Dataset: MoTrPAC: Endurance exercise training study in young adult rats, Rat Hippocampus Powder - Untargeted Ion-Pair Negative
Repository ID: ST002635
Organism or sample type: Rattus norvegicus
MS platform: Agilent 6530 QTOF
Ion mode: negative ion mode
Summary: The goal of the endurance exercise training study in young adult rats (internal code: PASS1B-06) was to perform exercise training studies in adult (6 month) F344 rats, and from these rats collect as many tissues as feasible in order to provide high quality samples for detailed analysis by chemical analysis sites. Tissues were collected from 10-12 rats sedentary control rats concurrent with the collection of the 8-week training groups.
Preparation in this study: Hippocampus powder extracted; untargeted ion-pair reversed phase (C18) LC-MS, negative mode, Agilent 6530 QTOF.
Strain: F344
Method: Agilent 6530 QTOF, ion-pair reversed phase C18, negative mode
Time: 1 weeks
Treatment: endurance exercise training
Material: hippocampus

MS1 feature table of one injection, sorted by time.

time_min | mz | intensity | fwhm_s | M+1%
1.50 | 965.055 | 1.2e3 | 15 | -
1.50 | 802.058 | 1.2e3 | 15 | -
1.51 | 951.182 | 4.0e3 | 9 | -
1.51 | 314.028 | 3.3e3 | 14 | -
1.51 | 1112.265 | 2.5e3 | 10 | -
1.51 | 947.089 | 2.3e3 | 15 | -
1.51 | 790.098 | 2.2e3 | 14 | -
1.51 | 486.079 | 1.9e3 | 15 | -
1.51 | 1114.184 | 1.7e3 | 9 | 51
1.51 | 1130.153 | 1.5e3 | 14 | -
1.51 | 1110.086 | 1.5e3 | 16 | -
1.51 | 993.227 | 1.4e3 | 7 | -
1.51 | 1148.123 | 1.2e3 | 14 | -
1.51 | 607.120 | 1.1e3 | 11 | -
1.53 | 1169.191 | 4.4e3 | 12 | 32
1.53 | 1088.107 | 2.8e3 | 15 | -
1.53 | 174.041 | 2.5e3 | 12 | -
1.53 | 943.075 | 1.4e3 | 16 | -
1.53 | 649.081 | 1.2e3 | 9 | -
1.55 | 1050.154 | 4.8e3 | 14 | 29
1.55 | 1191.173 | 4.6e3 | 12 | 36
1.55 | 1127.143 | 2.5e3 | 12 | 53
1.55 | 931.118 | 2.1e3 | 15 | 32
1.55 | 661.038 | 1.2e3 | 9 | -
1.55 | 1128.067 | 1.2e3 | 5 | -
1.56 | 986.125 | 3.6e3 | 12 | 34
1.56 | 1165.095 | 2.1e3 | 13 | 43
1.56 | 685.116 | 1.1e3 | 13 | -
1.58 | 303.013 | 4.3e3 | 20 | -
1.58 | 1008.108 | 3.8e3 | 12 | -
1.58 | 1149.126 | 3.5e3 | 13 | 30
1.58 | 925.106 | 3.4e3 | 12 | 33
1.58 | 1072.136 | 2.2e3 | 15 | 29
1.58 | 769.119 | 1.2e3 | 13 | -
1.60 | 601.021 | 3.2e3 | 17 | -
1.60 | 883.059 | 3.1e3 | 13 | -
1.60 | 742.040 | 2.7e3 | 16 | 26
1.60 | 1046.059 | 2.5e3 | 14 | 32
1.60 | 1030.090 | 2.3e3 | 13 | 34
1.60 | 318.987 | 1.7e3 | 16 | -
1.60 | 1084.091 | 1.3e3 | 13 | -
1.60 | 901.024 | 1.1e3 | 16 | -
1.61 | 867.088 | 3.9e3 | 14 | -
1.61 | 585.051 | 3.6e3 | 17 | 29
1.61 | 726.070 | 3.6e3 | 15 | -
1.61 | 460.004 | 3.1e3 | 17 | -
1.61 | 1171.106 | 2.1e3 | 11 | -
1.61 | 1132.072 | 1.2e3 | 14 | -
1.61 | 618.990 | 1.1e3 | 16 | -
1.61 | 923.009 | 1.1e3 | 11 | -
1.63 | 1187.078 | 3.0e3 | 10 | -
1.63 | 889.071 | 2.6e3 | 10 | -
1.63 | 905.041 | 2.5e3 | 15 | 25
1.63 | 1024.076 | 2.1e3 | 12 | 45
1.63 | 927.022 | 1.6e3 | 9 | -
1.63 | 1126.054 | 1.5e3 | 10 | -
1.63 | 1106.074 | 1.4e3 | 16 | -
1.63 | 1062.027 | 1.3e3 | 15 | -
1.65 | 748.051 | 2.4e3 | 14 | -
1.65 | 239.937 | 2.3e3 | 17 | -
1.65 | 640.970 | 1.2e3 | 12 | -
1.66 | 623.004 | 2.6e3 | 15 | -
1.66 | 764.023 | 2.3e3 | 16 | -
1.66 | 1068.041 | 1.8e3 | 12 | -
1.66 | 1090.023 | 1.3e3 | 14 | -
1.66 | 969.071 | 1.2e3 | 18 | -
1.66 | 665.052 | 1.1e3 | 10 | -
1.66 | 949.009 | 1.1e3 | 7 | -
1.68 | 383.097 | 3.0e3 | 8 | -
1.68 | 607.033 | 2.3e3 | 14 | -
1.68 | 770.034 | 1.4e3 | 9 | -
1.68 | 644.987 | 1.2e3 | 13 | -
1.68 | 1144.027 | 1.1e3 | 8 | -
1.70 | 243.062 | 3.0e3 | 9 | -
1.70 | 466.014 | 1.6e3 | 17 | -
1.70 | 242.079 | 1.2e3 | 5 | -
1.71 | 786.005 | 1.6e3 | 11 | -
1.71 | 481.987 | 1.4e3 | 17 | -
1.78 | 111.020 | 3.3e3 | 8 | -
1.78 | 148.044 | 3.2e3 | 8 | -
1.78 | 319.077 | 2.6e3 | 8 | -
1.78 | 477.066 | 1.4e3 | 8 | -
1.78 | 490.009 | 1.2e3 | 11 | -
1.78 | 395.061 | 1.1e3 | 8 | -
1.80 | 124.008 | 2.3e3 | 14 | -
1.80 | 375.135 | 1.9e3 | 7 | -
1.80 | 470.039 | 1.8e3 | 11 | -
1.80 | 222.080 | 1.3e3 | 12 | -
1.80 | 573.019 | 1.2e3 | 7 | -
1.80 | 483.081 | 1.1e3 | 4 | -
1.80 | 415.032 | 1.1e3 | 7 | -
1.81 | 230.048 | 2.7e3 | 11 | -
1.81 | 388.037 | 1.8e3 | 12 | -
1.81 | 563.997 | 1.7e3 | 12 | -
1.81 | 488.011 | 1.6e3 | 10 | -
1.81 | 559.067 | 1.2e3 | 9 | -
1.83 | 230.046 | 2.4e3 | 8 | -
1.83 | 982.021 | 1.7e3 | 85 | -
1.83 | 233.021 | 1.6e3 | 9 | -
1.83 | 158.940 | 1.2e3 | 10 | -
1.83 | 476.971 | 1.1e3 | 11 | -
1.85 | 141.017 | 3.7e3 | 9 | -
1.85 | 552.039 | 1.9e3 | 9 | -
1.85 | 306.032 | 1.4e3 | 10 | -
1.85 | 491.018 | 1.3e3 | 10 | -
1.85 | 194.906 | 1.3e3 | 15 | -
1.85 | 546.024 | 1.3e3 | 18 | -
1.85 | 570.014 | 1.1e3 | 9 | -
1.88 | 463.012 | 2.6e3 | 11 | -
1.88 | 480.985 | 2.2e3 | 10 | -
1.88 | 581.976 | 1.1e3 | 21 | -
1.90 | 130.945 | 2.5e3 | 17 | -
1.90 | 381.009 | 1.6e3 | 27 | -
1.90 | 574.946 | 1.3e3 | 7 | -
1.90 | 143.991 | 1.2e3 | 13 | -
1.90 | 61.990 | 1.2e3 | 9 | -
1.90 | 482.986 | 1.1e3 | 6 | -
1.90 | 658.946 | 1.1e3 | 8 | -
1.91 | 545.016 | 1.6e3 | 18 | -
1.91 | 299.008 | 1.5e3 | 7 | -
1.91 | 422.996 | 1.4e3 | 9 | -
1.91 | 398.981 | 1.1e3 | 12 | -
1.93 | 638.975 | 2.3e3 | 16 | -
1.93 | 474.969 | 1.7e3 | 26 | -
1.93 | 456.997 | 1.7e3 | 14 | -
1.93 | 656.959 | 1.2e3 | 8 | -
1.95 | 556.972 | 2.0e3 | 19 | 48
1.95 | 598.958 | 1.1e3 | 12 | -
1.96 | 1051.945 | 1.3e3 | 32 | -
1.98 | 375.020 | 1.7e3 | 11 | -
1.98 | 408.960 | 1.2e3 | 10 | -
2.00 | 234.958 | 3.3e3 | 11 | -
2.00 | 982.994 | 1.6e3 | 57 | -
2.00 | 580.989 | 1.2e3 | 8 | -
2.00 | 217.034 | 1.1e3 | 10 | -
2.01 | 375.052 | 1.6e3 | 7 | -
2.03 | 397.007 | 4.5e3 | 11 | -
2.03 | 533.041 | 2.5e3 | 6 | -
2.03 | 220.009 | 2.0e3 | 11 | -
2.03 | 473.019 | 1.9e3 | 8 | -
2.03 | 955.970 | 1.9e3 | 6 | -
2.03 | 250.973 | 1.8e3 | 11 | -
2.03 | 414.978 | 1.8e3 | 12 | -
2.03 | 496.973 | 1.7e3 | 12 | -
2.03 | 578.982 | 1.5e3 | 8 | -
2.03 | 332.976 | 1.4e3 | 10 | -
2.03 | 609.051 | 1.4e3 | 8 | -
2.03 | 572.991 | 1.3e3 | 5 | -
2.03 | 574.953 | 1.3e3 | 14 | -
2.03 | 416.976 | 1.2e3 | 13 | -
2.03 | 430.974 | 1.2e3 | 9 | -
2.03 | 1040.037 | 1.1e3 | 36 | -
2.03 | 590.940 | 1.1e3 | 12 | -
2.05 | 293.052 | 3.9e3 | 11 | -
2.05 | 451.041 | 2.9e3 | 9 | -
2.05 | 479.014 | 2.0e3 | 9 | -
2.05 | 408.990 | 2.0e3 | 6 | -
2.05 | 590.952 | 1.3e3 | 12 | -
2.05 | 496.980 | 1.3e3 | 8 | -
2.05 | 615.043 | 1.2e3 | 10 | -
2.06 | 321.019 | 1.9e3 | 12 | -
2.06 | 374.992 | 1.5e3 | 31 | -
2.06 | 621.005 | 1.3e3 | 8 | -
2.06 | 674.943 | 1.2e3 | 13 | -
2.08 | 315.002 | 2.1e3 | 10 | -
2.08 | 479.005 | 1.7e3 | 10 | -
2.08 | 498.979 | 1.4e3 | 9 | -
2.10 | 538.998 | 1.7e3 | 24 | -
2.11 | 562.989 | 1.2e3 | 20 | -
2.11 | 398.983 | 1.2e3 | 7 | -
2.18 | 491.133 | 2.2e3 | 9 | -
2.18 | 530.185 | 1.8e3 | 8 | -
2.18 | 415.147 | 1.7e3 | 9 | -
2.18 | 580.165 | 1.4e3 | 5 | -
2.18 | 497.152 | 1.3e3 | 9 | -
2.18 | 215.063 | 1.2e3 | 9 | -
2.18 | 598.135 | 1.1e3 | 7 | -
2.18 | 442.040 | 1.1e3 | 13 | -
2.20 | 333.143 | 3.0e3 | 8 | -
2.20 | 409.130 | 2.2e3 | 11 | -
2.20 | 486.221 | 1.9e3 | 6 | -
2.20 | 562.205 | 1.8e3 | 8 | -
2.20 | 480.203 | 1.7e3 | 6 | -
2.20 | 470.055 | 1.7e3 | 28 | -
2.20 | 644.211 | 1.5e3 | 9 | -
2.20 | 629.152 | 1.3e3 | 11 | -
2.21 | 325.042 | 2.6e3 | 10 | -
2.21 | 605.159 | 2.3e3 | 21 | -
2.21 | 250.952 | 1.8e3 | 8 | -
2.21 | 354.083 | 1.7e3 | 6 | -
2.21 | 513.119 | 1.6e3 | 10 | -
2.21 | 568.224 | 1.5e3 | 9 | -
2.21 | 551.136 | 1.3e3 | 10 | -
2.21 | 540.105 | 1.2e3 | 17 | -
2.21 | 507.156 | 1.1e3 | 6 | -
2.23 | 467.046 | 1.1e3 | 10 | -
2.23 | 554.058 | 1.1e3 | 11 | -
2.25 | 446.070 | 1.2e3 | 12 | -
2.26 | 212.091 | 2.1e3 | 20 | -
2.26 | 236.004 | 1.9e3 | 10 | -
